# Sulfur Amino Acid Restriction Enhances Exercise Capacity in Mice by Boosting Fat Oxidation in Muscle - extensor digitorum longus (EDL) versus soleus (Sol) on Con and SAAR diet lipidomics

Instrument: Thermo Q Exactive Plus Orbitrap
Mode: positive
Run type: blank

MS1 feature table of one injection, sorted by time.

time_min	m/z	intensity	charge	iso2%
13.86	399.364	1.1e5	-	-
13.86	319.283	5.1e4	-	-
13.86	589.947	4.6e4	-	-
13.86	521.528	4.4e4	-	-
13.86	267.119	4.3e4	-	-
13.89	569.904	4.4e4	-	-
13.89	298.346	4.2e4	-	-
13.89	318.190	4.0e4	-	-
13.91	965.863	7.6e4	-	-
13.91	480.395	5.9e4	-	-
13.91	362.216	5.7e4	-	-
13.91	420.318	4.2e4	-	-
13.91	948.718	3.6e4	-	-
13.96	360.207	4.8e4	-	-
13.98	794.805	8.6e4	1	-
13.98	767.407	6.4e4	-	-
13.98	355.298	6.4e4	-	-
13.98	751.738	6.0e4	-	-
13.98	460.362	4.3e4	-	-
13.98	502.337	4.3e4	-	-
14.00	261.148	4.8e4	-	-
14.00	486.469	4.7e4	-	-
14.00	662.500	4.7e4	-	-
14.03	907.842	7.4e4	-	-
14.05	789.754	7.1e4	-	-
14.05	666.640	6.7e4	-	-
14.08	859.767	6.3e4	-	-
14.08	711.714	5.3e4	-	-
14.08	646.378	4.3e4	-	-
14.08	413.231	4.0e4	-	-
14.10	764.535	5.9e4	-	-
14.10	736.541	4.3e4	-	-
14.12	830.769	1.1e5	1	-
14.12	738.354	8.3e4	-	-
14.12	809.723	7.5e4	-	-
14.12	694.459	6.3e4	-	-
14.12	295.114	4.7e4	-	-
14.12	476.306	4.4e4	-	-
14.15	723.380	1.9e5	1	-
14.15	662.231	1.2e5	-	-
14.15	658.524	1.1e5	1	-
14.15	378.211	5.4e4	-	-
14.15	653.321	5.0e4	-	-
14.15	712.641	3.8e4	-	-
14.15	425.214	3.5e4	-	-
14.17	787.708	6.4e4	-	-
14.17	534.406	4.8e4	-	-
14.17	701.027	4.7e4	-	-
14.17	626.590	3.9e4	-	-
14.19	774.251	8.5e4	1	-
14.19	456.104	5.4e4	-	-
14.19	780.567	4.6e4	-	-
14.22	509.503	6.9e4	-	-
14.22	547.287	4.8e4	-	-
14.22	394.177	4.3e4	-	-
14.22	888.774	4.0e4	-	-
14.22	615.945	3.9e4	-	-
14.24	981.858	1.3e5	1	-
14.24	363.309	5.1e4	-	-
14.24	319.283	4.8e4	-	-
14.24	383.399	4.6e4	-	-
14.24	828.717	4.5e4	-	-
14.24	766.531	4.3e4	-	-
14.24	261.148	3.9e4	-	-
14.24	490.337	3.7e4	-	-
14.27	687.563	8.6e4	-	-
14.27	408.367	5.6e4	-	-
14.27	362.216	4.9e4	-	-
14.27	445.222	3.7e4	-	-
14.29	763.311	5.8e4	-	-
14.29	277.179	5.2e4	-	-
14.31	566.280	6.0e4	-	-
14.31	689.640	3.6e4	-	-
14.34	768.267	1.3e5	-	-
14.34	938.284	6.2e4	-	-
14.34	725.730	4.2e4	-	-
14.36	759.522	4.5e4	-	-
14.36	758.677	4.1e4	-	-
14.38	438.226	4.2e4	-	-
14.38	283.114	3.7e4	-	-
14.41	700.634	8.0e4	-	-
14.41	771.713	7.5e4	-	-
14.41	317.323	5.5e4	-	-
14.41	991.935	5.0e4	-	-
14.41	380.336	4.8e4	-	-
14.41	400.320	3.8e4	-	-
14.43	610.612	5.4e4	-	-
14.46	817.756	5.1e4	-	-
14.46	394.352	5.0e4	-	-
14.46	547.287	5.0e4	-	-
14.46	589.947	4.8e4	-	-
14.48	419.225	5.4e4	-	-
14.48	602.353	5.1e4	-	-
14.50	413.380	1.1e5	-	-
14.50	366.108	6.6e4	-	-
14.53	580.602	1.4e5	1	-
14.53	705.636	6.3e4	-	-
14.53	439.396	5.9e4	-	-
14.53	311.313	5.8e4	-	-
14.53	360.207	5.0e4	-	-
